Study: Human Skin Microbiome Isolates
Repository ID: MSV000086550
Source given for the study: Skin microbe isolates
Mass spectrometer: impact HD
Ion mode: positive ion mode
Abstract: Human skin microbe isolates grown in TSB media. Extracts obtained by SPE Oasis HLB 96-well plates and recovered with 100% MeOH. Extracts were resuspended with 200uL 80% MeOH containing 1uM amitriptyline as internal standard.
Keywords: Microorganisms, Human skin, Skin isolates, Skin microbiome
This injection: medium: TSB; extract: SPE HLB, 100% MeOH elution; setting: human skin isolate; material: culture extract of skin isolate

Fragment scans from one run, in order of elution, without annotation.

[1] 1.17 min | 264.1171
70.030 71
91.022 999
92.027 55
110.042 108
120.052 224
130.037 547
147.066 125
157.052 190
158.037 173
171.089 67
175.064 659
176.067 81
203.061 261
245.074 52

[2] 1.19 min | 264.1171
70.030 123
91.022 999
92.025 78
110.042 69
120.053 236
130.039 539
147.066 134
157.051 246
158.036 229
171.091 89
175.064 751
176.068 130
203.061 328
245.076 85

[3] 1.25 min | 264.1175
84.047 157
91.022 999
107.018 188
108.021 110
120.052 287
130.038 648
136.049 101
146.035 143
147.066 242
157.051 343
158.037 197
175.064 722
188.050 133
203.062 418

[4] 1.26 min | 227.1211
68.013 139
72.009 131
86.027 999
92.987 154
114.062 394
122.996 131
130.975 122
134.996 150
136.085 384
154.098 188
170.046 322
182.096 217
199.123 238
227.121 973

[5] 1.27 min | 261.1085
70.029 125
91.022 204
98.944 170
107.019 999
110.041 119
113.042 123
119.021 118
120.053 124
130.038 87
136.049 517
154.049 281
155.057 258
175.063 138
197.107 101

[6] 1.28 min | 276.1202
84.010 73
84.047 37
91.022 31
98.944 45
103.024 65
110.041 31
120.052 999
121.055 57
130.975 32
156.056 39
184.052 81
186.070 135
231.096 119
259.092 38

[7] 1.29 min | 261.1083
70.029 108
91.022 171
98.944 69
107.019 999
110.041 54
113.041 128
119.020 100
120.052 73
130.038 59
136.049 550
154.049 315
155.056 220
188.086 77
197.107 77

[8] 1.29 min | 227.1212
68.014 129
72.008 139
86.027 999
86.064 124
92.989 128
114.062 366
124.991 124
134.997 102
136.085 385
154.098 138
170.045 296
182.096 191
199.124 152
227.121 831

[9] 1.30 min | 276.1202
84.011 125
91.023 42
98.944 45
103.021 35
116.956 34
120.052 999
121.056 91
146.034 50
184.053 54
186.070 127
231.095 152
259.095 30

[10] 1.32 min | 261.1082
70.029 114
91.022 174
98.944 81
107.019 999
113.041 162
119.021 123
120.052 75
136.049 561
147.019 64
154.049 320
155.056 230
188.086 90
197.108 64
261.109 62

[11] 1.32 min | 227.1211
72.009 190
86.027 999
92.988 115
114.062 750
122.995 116
124.992 125
125.042 121
134.996 210
136.086 305
148.987 110
170.047 249
182.095 253
199.123 275
227.121 940

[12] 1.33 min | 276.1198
70.029 36
84.010 144
98.944 40
103.023 37
110.042 32
120.052 999
121.056 64
146.036 37
184.053 30
186.070 181
188.049 60
231.095 148

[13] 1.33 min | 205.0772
91.022 220
103.023 347
105.040 41
113.006 44
114.013 138
117.028 64
118.035 94
120.052 999
130.037 133
131.022 96
132.053 202
143.048 46
146.033 52
150.946 39

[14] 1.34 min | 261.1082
70.029 116
91.021 122
98.944 68
107.019 999
113.041 138
119.020 111
120.052 75
136.049 525
147.018 74
153.042 57
154.049 347
155.057 229
188.086 76
261.107 72

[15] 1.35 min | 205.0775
91.022 226
103.023 496
105.040 92
114.013 154
115.024 67
117.029 77
118.037 87
120.052 999
121.056 105
130.038 151
131.023 83
132.054 220
132.932 86
144.055 56

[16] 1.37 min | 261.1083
70.029 121
91.022 127
98.029 79
98.944 83
107.019 999
113.041 167
119.020 126
120.052 155
136.049 655
154.049 389
155.057 245
170.044 92
188.086 83
261.108 82

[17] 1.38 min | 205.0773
91.022 335
103.024 479
105.040 89
114.013 149
117.028 119
118.036 113
120.052 999
130.038 176
131.021 92
132.054 195
144.054 69
146.034 137
150.945 68
164.961 72

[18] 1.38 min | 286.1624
70.029 999
84.047 246
86.063 265
110.042 389
120.052 200
130.974 298
136.049 237
148.987 127
177.032 150
183.129 552
196.043 166
211.097 125
227.121 135
261.108 230

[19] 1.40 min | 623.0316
289.930 82
331.943 140
351.951 97
393.963 238
413.970 176
415.966 132
455.981 211
457.978 66
475.990 236
477.985 395
540.004 999
541.005 88
558.014 332
623.031 740

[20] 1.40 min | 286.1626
70.029 999
86.063 445
110.041 351
120.051 236
130.974 323
148.987 307
167.000 235
177.032 621
183.127 659
196.040 282
205.048 191
211.100 182
227.120 244
261.108 487

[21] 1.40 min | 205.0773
91.021 219
103.023 466
105.040 67
114.014 181
115.025 58
117.030 113
118.035 170
120.052 999
130.038 124
131.022 98
132.054 231
132.930 75
143.047 61
146.033 71

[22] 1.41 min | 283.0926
70.030 297
86.027 162
86.063 124
98.944 235
103.024 152
110.042 238
112.962 106
120.052 486
129.075 122
130.975 999
148.986 659
166.999 330
191.002 447
209.014 238

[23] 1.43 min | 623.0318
289.930 69
331.943 132
351.951 100
393.963 232
413.971 137
415.966 135
455.981 207
457.976 54
475.989 242
477.985 398
540.004 999
541.007 82
558.014 327
623.031 892

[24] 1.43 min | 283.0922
70.029 216
84.046 81
98.943 134
103.024 125
110.041 142
112.962 78
120.052 391
127.059 65
130.974 999
148.987 643
167.000 265
183.127 70
191.002 415
209.015 125

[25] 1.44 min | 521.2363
107.019 36
136.049 156
155.057 72
233.110 51
261.108 999
262.111 174

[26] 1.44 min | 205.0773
91.022 437
103.023 582
114.013 236
115.025 77
117.028 94
118.037 114
120.052 999
130.039 129
131.022 75
132.054 289
132.930 71
146.036 69
150.944 72
164.959 96

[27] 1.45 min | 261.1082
70.029 114
91.022 117
98.029 151
107.019 999
113.041 152
119.021 154
120.052 143
136.049 776
147.019 78
153.041 69
154.049 433
155.056 226
170.045 154
261.108 76

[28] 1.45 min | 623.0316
289.930 75
331.943 130
351.950 85
393.963 231
413.970 151
415.966 139
455.982 211
457.979 70
475.989 228
477.986 416
540.004 999
541.006 91
558.015 332
623.031 890

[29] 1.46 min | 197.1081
70.029 398
72.045 126
98.030 117
98.945 80
100.045 90
107.018 169
124.084 418
124.990 71
137.045 72
141.112 111
153.041 198
154.049 999
169.111 232
197.108 303

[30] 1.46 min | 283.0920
70.028 219
86.027 89
86.064 166
98.944 152
103.023 156
110.041 229
112.962 97
115.057 87
120.052 342
130.975 999
148.987 919
166.999 349
191.001 552
209.014 226

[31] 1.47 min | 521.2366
136.049 160
155.057 73
233.111 53
261.108 999
262.111 189

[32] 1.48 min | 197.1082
70.029 496
72.045 89
98.029 112
100.044 127
107.019 107
111.997 72
124.084 399
137.045 74
141.113 96
153.042 198
154.049 999
155.053 65
169.111 234
197.108 322

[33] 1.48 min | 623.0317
289.930 74
331.943 121
351.950 92
393.963 255
413.971 135
415.966 123
455.982 194
457.979 60
475.989 235
477.985 402
540.004 999
541.007 96
558.015 332
623.031 886

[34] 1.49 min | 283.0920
70.030 195
84.048 73
86.027 89
86.063 88
98.944 124
110.041 284
112.962 147
115.056 77
120.052 261
130.974 999
148.987 739
167.000 356
191.001 476
209.014 224

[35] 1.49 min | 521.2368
107.019 36
136.049 158
155.057 73
233.111 54
261.108 999
262.111 185

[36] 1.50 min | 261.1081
70.029 119
91.022 110
98.029 124
107.019 999
113.041 146
119.020 154
120.052 105
136.049 734
147.019 61
154.049 388
155.057 239
170.046 112
188.086 82
261.108 86

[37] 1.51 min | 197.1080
70.029 471
72.045 121
98.029 124
100.044 170
111.997 54
124.084 420
137.044 61
141.113 119
153.041 144
154.049 999
155.053 47
169.110 231
180.080 62
197.108 341

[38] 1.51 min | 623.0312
289.930 70
331.943 132
351.951 86
393.963 232
413.969 146
415.965 143
455.982 187
457.980 63
475.989 218
477.985 377
540.004 999
541.005 103
558.015 311
623.031 819

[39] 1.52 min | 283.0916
70.030 279
84.047 156
98.945 158
110.041 184
112.961 94
115.057 121
120.053 202
129.073 97
130.974 999
148.987 871
167.000 291
191.002 375
209.013 199
231.105 82

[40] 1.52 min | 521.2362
70.029 32
107.019 46
136.049 164
155.057 68
233.112 53
261.108 999
262.111 202

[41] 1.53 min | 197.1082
70.029 408
72.045 106
98.029 180
100.045 118
111.997 47
124.084 404
137.044 65
141.112 130
153.042 148
154.049 999
155.054 57
169.110 231
180.080 42
197.108 301

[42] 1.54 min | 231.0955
118.036 67
130.038 189
143.047 509
144.054 117
146.034 117
154.041 149
156.056 118
157.064 85
158.072 999
159.075 46
167.049 55
168.058 321
169.064 46
188.048 38

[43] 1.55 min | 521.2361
70.029 32
107.019 41
136.049 156
155.057 80
233.111 50
261.108 999
262.111 184

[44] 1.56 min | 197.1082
70.029 476
72.045 135
98.029 216
100.045 117
111.997 55
124.084 483
137.045 65
141.112 135
153.041 192
154.049 999
155.053 57
169.111 261
180.079 50
197.108 304

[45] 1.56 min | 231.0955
118.036 55
130.038 209
143.047 520
144.053 113
146.035 108
154.040 136
156.056 126
157.064 99
158.072 999
159.075 66
167.049 50
168.058 342
169.064 50
188.050 41

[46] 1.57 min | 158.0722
83.982 58
91.022 60
92.989 113
98.943 52
115.025 219
116.034 51
117.029 123
128.023 48
130.039 121
142.039 186
143.047 999
144.050 86
156.056 63
158.072 106

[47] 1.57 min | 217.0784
98.944 161
116.956 46
130.038 60
134.969 38
136.049 36
143.047 116
144.055 999
145.057 63
150.944 36
154.044 31
155.040 42
168.056 57
169.060 87

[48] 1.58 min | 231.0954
118.036 69
130.038 218
143.047 541
144.053 126
146.034 100
154.041 139
156.057 140
157.064 130
158.072 999
159.075 67
167.049 65
168.058 353
169.063 61
188.049 33

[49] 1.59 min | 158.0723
91.021 51
92.988 88
98.944 61
111.998 37
115.025 150
116.031 60
116.958 39
117.029 155
130.037 107
142.039 158
143.047 999
144.051 93
156.056 91
158.072 103

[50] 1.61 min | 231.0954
117.029 39
118.037 70
130.038 219
143.047 567
144.054 119
146.035 102
154.041 128
156.057 145
157.064 106
158.072 999
159.076 60
167.050 82
168.057 345
169.064 61

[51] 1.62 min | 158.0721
83.981 48
92.988 112
98.944 64
115.026 190
116.032 69
116.958 39
117.029 152
128.022 47
130.038 142
142.039 153
143.047 999
144.053 66
156.057 72
158.073 104

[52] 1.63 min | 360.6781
70.030 241
84.047 275
86.063 187
110.042 999
116.041 650
129.075 745
130.975 229
176.097 287
197.108 692
226.100 196
299.055 293
317.070 498
335.079 943
336.085 248

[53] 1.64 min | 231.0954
117.030 33
118.037 70
130.038 245
143.047 589
144.054 126
146.035 106
154.041 138
156.057 125
157.064 110
158.072 999
159.076 56
167.050 52
168.058 357
169.063 58

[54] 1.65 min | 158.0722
72.901 35
92.988 108
98.944 91
111.998 34
115.025 160
116.032 76
117.029 118
128.022 49
130.038 125
142.040 168
143.047 999
144.050 57
156.056 106
158.072 136

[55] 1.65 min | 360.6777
84.048 186
86.062 209
110.041 823
116.042 322
129.075 937
143.055 178
156.052 205
171.053 268
176.098 238
197.109 493
226.103 201
299.059 258
317.070 342
335.081 999

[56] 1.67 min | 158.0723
82.947 39
92.988 103
98.944 45
111.998 54
115.025 167
116.032 95
117.028 156
118.036 39
128.023 43
130.038 142
142.040 161
143.047 999
144.050 69
158.072 159

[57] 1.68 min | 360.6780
70.030 238
84.047 313
86.064 191
110.041 936
116.041 675
129.074 804
130.974 297
143.054 180
167.002 171
176.095 261
197.109 867
251.135 169
317.068 247
335.081 999

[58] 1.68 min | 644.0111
209.014 416
242.097 433
260.111 543
261.107 794
272.075 356
280.081 326
285.141 344
286.127 316
299.058 330
317.068 367
335.080 999
359.082 570
377.092 848
383.121 515

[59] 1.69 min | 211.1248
70.029 893
83.983 272
92.988 726
98.029 409
111.999 422
114.062 476
130.974 363
138.101 692
154.047 999
167.050 668
168.058 780
183.127 259
197.108 393
211.126 694

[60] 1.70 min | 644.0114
127.060 334
130.037 347
155.057 338
171.055 615
189.067 419
191.003 351
242.097 406
261.109 821
272.074 539
287.082 335
335.080 579
359.082 681
377.092 999
383.120 346

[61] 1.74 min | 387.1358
70.029 145
98.945 186
110.042 67
112.961 100
127.059 102
129.075 127
130.974 999
143.092 112
148.987 718
155.057 123
166.999 284
191.002 722
197.109 96
209.013 274

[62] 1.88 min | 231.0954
118.036 74
125.043 287
130.038 213
143.047 553
144.053 105
146.035 103
153.077 86
154.041 142
156.057 161
157.064 136
158.072 999
159.076 66
168.058 362
181.075 120

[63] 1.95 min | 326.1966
70.029 400
86.026 94
86.065 166
107.020 284
116.041 213
119.020 92
120.052 125
129.076 140
136.049 646
181.075 133
183.128 999
227.121 91
229.136 236
280.151 101

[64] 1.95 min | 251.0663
86.063 52
98.944 306
110.041 112
112.961 165
118.972 76
121.004 68
130.037 175
130.974 999
134.973 65
136.049 67
148.987 671
167.000 407
191.002 243
209.013 114

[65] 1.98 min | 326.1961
70.029 634
86.027 136
86.063 283
107.019 566
110.041 129
116.042 168
119.021 160
120.053 230
129.074 142
136.049 686
148.987 134
181.077 127
183.127 999
229.137 279

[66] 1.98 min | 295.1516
84.047 163
91.021 353
119.021 110
120.052 226
129.076 73
130.040 100
130.975 113
136.049 999
175.064 180
181.076 181
186.071 100
203.097 148
227.119 75
231.096 331

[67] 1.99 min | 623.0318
289.931 81
331.943 142
351.949 91
393.963 253
413.969 168
415.965 151
455.982 206
457.977 66
475.989 245
477.985 398
540.003 999
541.006 95
558.014 349
623.031 840

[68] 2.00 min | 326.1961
70.029 669
84.047 140
86.062 217
91.022 122
107.019 459
110.042 180
114.013 172
116.041 354
119.022 192
130.974 118
136.049 830
183.127 999
211.123 122
229.137 316

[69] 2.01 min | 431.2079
70.029 341
86.027 375
86.063 221
115.057 175
120.052 518
127.058 216
129.075 312
143.056 504
155.058 279
157.075 175
171.054 999
197.108 218
227.123 254
242.098 208

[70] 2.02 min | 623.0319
287.934 61
289.930 87
331.943 139
351.951 103
393.963 260
413.970 142
415.965 155
455.982 212
475.989 253
477.985 407
540.003 999
541.005 102
558.014 335
623.032 852

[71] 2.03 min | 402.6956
84.047 159
86.027 236
120.053 405
129.075 999
130.974 166
143.057 271
148.986 163
171.055 433
175.095 151
222.104 107
227.120 320
240.118 299
242.097 199
258.132 127

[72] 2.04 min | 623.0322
289.930 82
331.943 158
351.951 102
393.963 267
413.969 176
415.966 151
455.981 215
457.978 72
475.990 255
477.984 411
540.003 999
541.006 99
558.015 339
623.032 848

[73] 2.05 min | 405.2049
70.029 113
84.047 272
86.027 252
120.052 400
129.075 999
130.077 110
130.975 130
143.056 272
148.986 147
171.054 382
175.097 139
227.121 332
240.117 149
323.185 118

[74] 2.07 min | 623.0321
289.930 77
331.943 153
351.950 89
393.963 256
413.970 149
415.965 146
455.982 216
457.979 63
475.989 223
477.985 401
540.003 999
541.005 93
558.014 317
623.031 860

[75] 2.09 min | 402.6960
84.048 132
86.027 341
120.052 402
127.060 139
129.075 999
143.055 203
148.987 128
157.073 117
171.054 493
175.097 145
227.121 390
240.117 311
242.098 131
399.187 123

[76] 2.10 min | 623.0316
289.930 96
331.943 154
351.949 101
393.963 225
413.970 175
415.966 150
455.983 197
457.978 67
475.988 240
477.985 397
540.003 999
541.008 92
558.015 339
623.032 864

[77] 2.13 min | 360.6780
70.029 388
84.011 214
84.047 204
86.063 214
110.041 999
116.042 499
129.075 811
143.055 132
156.053 191
176.096 220
226.100 203
235.101 211
244.149 157
251.133 141

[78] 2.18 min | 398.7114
70.030 137
86.027 391
115.058 163
120.052 145
129.075 149
143.056 475
155.057 138
157.073 201
171.054 999
185.071 151
242.096 207
255.130 251
256.149 139
312.155 166

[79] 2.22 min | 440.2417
70.029 633
86.027 278
86.063 246
115.057 311
127.059 923
129.074 538
143.055 291
143.092 267
155.057 979
169.110 999
171.053 437
187.087 930
226.101 286
244.112 775

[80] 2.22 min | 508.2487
70.029 327
86.027 358
110.042 999
115.057 259
127.059 478
129.075 399
143.056 312
155.057 693
171.054 658
183.128 265
189.066 385
227.095 479
391.202 302
508.247 330

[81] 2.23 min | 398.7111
70.029 181
86.027 500
115.058 160
120.052 187
127.059 172
129.075 180
143.056 478
155.056 198
157.073 232
171.054 999
242.097 198
255.129 272
312.156 156
363.192 172

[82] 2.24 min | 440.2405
70.029 708
84.048 267
86.027 456
115.058 368
120.052 364
127.059 901
129.074 706
143.056 435
143.092 269
155.057 999
169.111 832
171.055 413
187.087 684
244.112 567

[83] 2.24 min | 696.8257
127.060 694
129.075 549
155.057 782
171.054 392
189.066 530
268.115 432
286.125 771
357.164 336
390.190 325
546.768 999
547.266 640
694.295 363
694.347 382
696.826 825

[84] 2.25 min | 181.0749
70.030 179
84.011 76
97.046 49
98.028 68
98.945 57
125.044 999
126.047 70
153.078 170
153.115 37
181.075 819

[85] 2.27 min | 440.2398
70.029 468
86.027 294
115.057 231
120.053 272
127.059 530
129.075 622
143.055 292
155.057 999
169.111 554
171.054 495
187.086 532
226.100 231
244.112 605
440.243 544

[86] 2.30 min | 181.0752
70.029 148
84.011 100
97.044 31
98.032 34
98.944 77
125.043 999
126.046 32
135.064 42
153.078 178
181.075 679

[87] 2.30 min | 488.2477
70.029 715
104.022 545
120.053 417
127.059 613
129.075 615
147.051 999
155.057 616
171.054 665
183.127 976
211.126 435
244.113 594
260.144 412
342.173 621
357.204 490

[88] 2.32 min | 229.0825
70.029 49
84.011 40
125.043 483
130.038 41
143.047 115
153.078 111
154.041 30
158.073 165
168.057 75
181.076 999
182.078 58
183.071 59

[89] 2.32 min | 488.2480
70.029 518
104.022 343
120.052 339
127.059 406
129.075 425
130.023 339
147.051 814
155.056 425
171.054 551
183.128 999
201.086 345
244.112 442
342.174 516
357.203 443

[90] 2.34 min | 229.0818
70.029 55
84.011 31
115.025 65
125.043 567
142.039 40
143.047 74
153.077 108
158.072 115
168.054 51
181.075 999
182.077 59
183.070 835
184.073 57
229.079 40

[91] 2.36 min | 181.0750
70.029 144
84.011 77
86.066 35
98.027 57
98.944 112
115.026 54
116.956 33
125.043 999
153.077 131
153.113 86
154.078 37
181.076 710
